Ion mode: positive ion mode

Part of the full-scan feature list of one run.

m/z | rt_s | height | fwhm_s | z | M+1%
698.598 | 1068 | 8.5e1 | 3 | - | -
484.834 | 1068 | 1.0e2 | 4 | - | -
696.609 | 1068 | 8.5e1 | 4 | - | -
635.639 | 1068 | 7.3e1 | 5 | - | -
504.837 | 1068 | 6.1e1 | 3 | - | -
508.833 | 1069 | 1.1e2 | 2 | - | -
462.830 | 1069 | 9.5e1 | 4 | - | -
104.010 | 1069 | 1.1e2 | 2 | - | -
103.014 | 1069 | 8.1e1 | 2 | - | -
452.799 | 1070 | 5.9e1 | 3 | - | -
201.976 | 1071 | 3.8e1 | 3 | - | -
253.844 | 1072 | 5.3e1 | 4 | - | -
328.887 | 1072 | 8.8e1 | 6 | - | -
112.964 | 1072 | 5.8e1 | 3 | - | -
330.876 | 1072 | 5.4e1 | 3 | - | -
194.977 | 1072 | 4.8e1 | 4 | - | -
279.864 | 1072 | 4.5e1 | 5 | - | -
398.773 | 1072 | 4.3e1 | 3 | - | -
143.045 | 1072 | 3.3e1 | 4 | - | -
141.002 | 1072 | 3.0e1 | 8 | - | -
241.887 | 1073 | 1.1e2 | 7 | 1 | 28
130.011 | 1073 | 1.0e2 | 12 | - | -
326.885 | 1073 | 7.7e1 | 2 | - | -
126.966 | 1073 | 5.0e1 | 12 | - | -
124.959 | 1073 | 4.6e1 | 5 | - | -
153.001 | 1073 | 5.3e1 | 14 | - | -
404.796 | 1073 | 4.5e1 | 4 | - | -
109.023 | 1073 | 3.9e1 | 13 | - | -
312.886 | 1074 | 5.6e1 | 5 | - | -
176.975 | 1074 | 3.8e1 | 12 | - | -
332.881 | 1074 | 3.7e1 | 5 | - | -
373.791 | 1074 | 3.4e1 | 9 | - | -
305.884 | 1074 | 7.0e1 | 5 | - | -
512.825 | 1074 | 3.8e1 | 4 | - | -
167.978 | 1074 | 3.6e1 | 3 | - | -
170.973 | 1074 | 3.2e1 | 3 | - | -
169.982 | 1075 | 1.1e2 | 6 | - | -
254.861 | 1075 | 7.8e1 | 12 | - | -
110.522 | 1075 | 7.4e1 | 13 | - | -
271.891 | 1075 | 6.4e1 | 12 | - | -
449.801 | 1075 | 3.8e1 | 3 | - | -
304.891 | 1075 | 1.1e2 | 9 | - | -
275.889 | 1075 | 1.0e2 | 14 | - | -
171.995 | 1075 | 9.6e1 | 14 | - | -
112.963 | 1075 | 4.8e1 | 12 | - | -
371.790 | 1075 | 4.4e1 | 3 | - | -
453.784 | 1076 | 6.6e1 | 10 | - | -
102.016 | 1076 | 5.8e1 | 16 | - | -
163.996 | 1076 | 4.8e1 | 5 | - | -
127.969 | 1076 | 3.7e1 | 6 | - | -
107.963 | 1076 | 3.4e1 | 9 | - | -
271.885 | 1077 | 6.4e1 | 4 | - | -
260.885 | 1077 | 5.0e1 | 7 | - | -
147.971 | 1077 | 1.0e2 | 14 | - | -
155.989 | 1077 | 7.8e1 | 5 | - | -
263.868 | 1077 | 6.1e1 | 8 | - | -
277.868 | 1077 | 5.5e1 | 7 | - | -
138.997 | 1077 | 5.1e1 | 12 | - | -
284.893 | 1077 | 3.1e1 | 7 | - | -
416.794 | 1077 | 2.9e1 | 4 | - | -
363.794 | 1078 | 1.1e2 | 6 | - | -
408.792 | 1078 | 1.1e2 | 13 | - | -
146.980 | 1078 | 4.5e1 | 5 | - | -
129.960 | 1078 | 3.8e1 | 10 | - | -
597.655 | 1078 | 3.5e1 | 4 | - | -
156.976 | 1078 | 8.5e1 | 4 | - | -
247.943 | 1078 | 6.6e1 | 3 | - | -
305.889 | 1078 | 5.6e1 | 7 | - | -
509.723 | 1078 | 4.3e1 | 8 | - | -
525.712 | 1078 | 3.3e1 | 7 | - | -
131.975 | 1079 | 3.7e1 | 18 | - | -
246.943 | 1079 | 3.0e1 | 6 | - | -
288.896 | 1079 | 5.3e1 | 9 | - | -
131.970 | 1079 | 3.2e1 | 4 | - | -
285.892 | 1080 | 7.8e1 | 7 | - | -
480.721 | 1080 | 6.6e1 | 8 | - | -
140.961 | 1080 | 4.7e1 | 11 | - | -
289.860 | 1080 | 2.8e1 | 4 | - | -
155.993 | 1080 | 5.5e1 | 6 | - | -
247.947 | 1081 | 6.3e1 | 8 | - | -
361.799 | 1081 | 3.3e1 | 16 | - | -
230.890 | 1081 | 3.8e1 | 4 | - | -
318.796 | 1082 | 6.3e1 | 14 | - | -
244.873 | 1082 | 5.0e1 | 6 | - | -
247.867 | 1082 | 3.9e1 | 4 | - | -
259.896 | 1083 | 1.0e2 | 6 | - | -
276.897 | 1083 | 6.9e1 | 20 | - | -
247.870 | 1083 | 3.4e1 | 4 | - | -
305.901 | 1084 | 3.3e1 | 8 | - | -
260.882 | 1084 | 4.4e1 | 3 | - | -
126.967 | 1084 | 3.9e1 | 4 | - | -
509.718 | 1085 | 3.4e1 | 8 | - | -
300.905 | 1085 | 4.4e1 | 4 | - | -
248.864 | 1085 | 2.8e1 | 8 | - | -
230.884 | 1085 | 2.8e1 | 5 | - | -
453.787 | 1086 | 3.1e1 | 6 | - | -
125.966 | 1087 | 2.9e1 | 10 | - | -
241.884 | 1088 | 2.8e1 | 7 | - | -
303.890 | 1088 | 3.7e1 | 8 | - | -
241.889 | 1089 | 2.9e1 | 5 | - | -
